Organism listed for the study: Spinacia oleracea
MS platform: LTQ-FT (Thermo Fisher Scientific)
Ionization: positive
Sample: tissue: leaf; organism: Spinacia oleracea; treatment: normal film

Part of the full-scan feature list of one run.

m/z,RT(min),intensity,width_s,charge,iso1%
1382.131,42.51,1.2e4,31,-,-
764.515,42.51,1.1e4,90,-,-
552.891,42.54,1.5e4,16,-,-
425.307,42.54,1.1e4,10,-,-
691.099,42.57,1.9e4,33,-,-
541.283,42.60,2.7e4,36,-,-
789.799,42.60,1.2e4,22,-,-
309.998,42.69,1.9e4,25,-,-
308.001,42.74,1.9e4,9,-,-
151.433,42.74,1.6e4,5,-,-
614.320,42.77,2.4e4,33,-,-
789.839,42.77,1.8e4,29,-,-
1382.172,42.77,1.4e4,23,-,-
394.922,42.77,1.4e4,10,-,-
1105.757,42.77,1.4e4,10,-,-
502.628,42.77,1.3e4,35,-,-
921.468,42.77,1.3e4,8,-,-
784.591,42.77,1.2e4,301,-,-
460.741,42.77,1.1e4,11,-,-
1062.570,42.79,1.4e4,13,1,63
1235.861,42.79,1.3e4,16,1,80
394.928,42.79,1.1e4,14,-,-
1360.870,42.79,9.9e3,8,1,86
151.433,42.82,2.6e4,8,3,20
236.184,42.82,2.3e4,8,-,-
691.087,42.82,2.2e4,35,-,-
614.301,42.82,2.1e4,39,-,-
552.872,42.82,1.5e4,18,-,-
227.149,42.82,1.4e4,8,2,29
502.615,42.82,1.2e4,25,-,-
394.913,42.82,1.1e4,33,-,-
1156.865,42.85,1.9e4,18,1,77
234.530,42.85,1.5e4,37,-,-
1037.063,42.85,1.2e4,14,2,162
1310.811,42.85,1.2e4,13,-,-
921.475,42.87,1.1e4,19,-,-
460.749,42.87,8.6e3,14,-,-
425.308,42.90,8.5e3,39,-,-
673.482,42.93,1.6e4,403,-,-
425.301,42.93,1.2e4,30,-,-
308.001,42.96,2.2e4,19,-,-
309.998,42.96,1.9e4,22,-,-
614.310,42.98,1.9e4,10,-,-
552.881,42.98,1.6e4,13,-,-
716.580,42.98,9.8e3,198,-,-
691.108,43.04,2.2e4,47,-,-
552.889,43.04,1.7e4,25,-,-
394.925,43.04,1.3e4,8,-,-
425.302,43.04,1.2e4,15,-,-
614.330,43.06,1.3e4,6,-,-
691.120,43.09,1.5e4,13,-,-
552.899,43.09,9.0e3,12,-,-
260.170,43.12,2.3e4,8,2,19
480.310,43.14,2.2e4,8,1,25
541.282,43.14,2.1e4,27,-,-
394.912,43.14,1.1e4,14,-,-
1301.908,43.14,1.0e4,18,1,98
236.184,43.17,2.2e4,14,-,-
1222.914,43.19,1.5e4,17,1,101
1105.721,43.19,1.2e4,46,-,-
691.082,43.24,2.1e4,17,-,-
614.299,43.24,1.9e4,15,-,-
789.803,43.24,1.6e4,15,-,-
394.908,43.24,1.4e4,12,-,-
460.727,43.24,1.0e4,12,-,-
425.286,43.24,1.0e4,22,-,-
368.581,43.24,8.9e3,8,-,-
352.291,43.32,1.5e4,60,-,-
614.326,43.35,1.0e4,15,-,-
236.184,43.40,2.4e4,22,-,-
541.283,43.43,2.2e4,32,-,-
351.787,43.43,1.7e4,108,-,-
614.315,43.43,1.5e4,10,-,-
520.510,43.43,9.7e3,53,-,-
691.091,43.49,2.0e4,42,-,-
614.306,43.49,1.9e4,33,-,-
552.879,43.49,1.6e4,17,-,-
789.814,43.49,1.6e4,29,-,-
1382.140,43.49,1.3e4,27,-,-
502.617,43.49,1.3e4,27,-,-
425.295,43.49,1.2e4,18,-,-
460.734,43.49,1.2e4,18,-,-
921.444,43.49,1.1e4,34,-,-
552.861,43.55,1.4e4,17,-,-
234.530,43.55,1.4e4,30,-,-
921.417,43.55,8.9e3,15,-,-
614.280,43.57,1.5e4,9,-,-
835.536,43.57,1.3e4,210,1,49
394.904,43.57,1.0e4,9,-,-
552.852,43.57,9.6e3,5,-,-
502.599,43.57,9.0e3,10,-,-
691.110,43.66,1.3e4,10,-,-
729.565,43.66,9.0e3,78,-,-
858.524,43.72,3.2e4,284,1,29
234.530,43.72,1.3e4,20,-,-
352.291,43.74,1.3e4,43,-,-
811.920,43.77,2.8e4,356,-,-
309.998,43.77,2.0e4,43,-,-
425.286,43.77,8.8e3,22,-,-
350.117,43.80,2.7e4,77,-,-
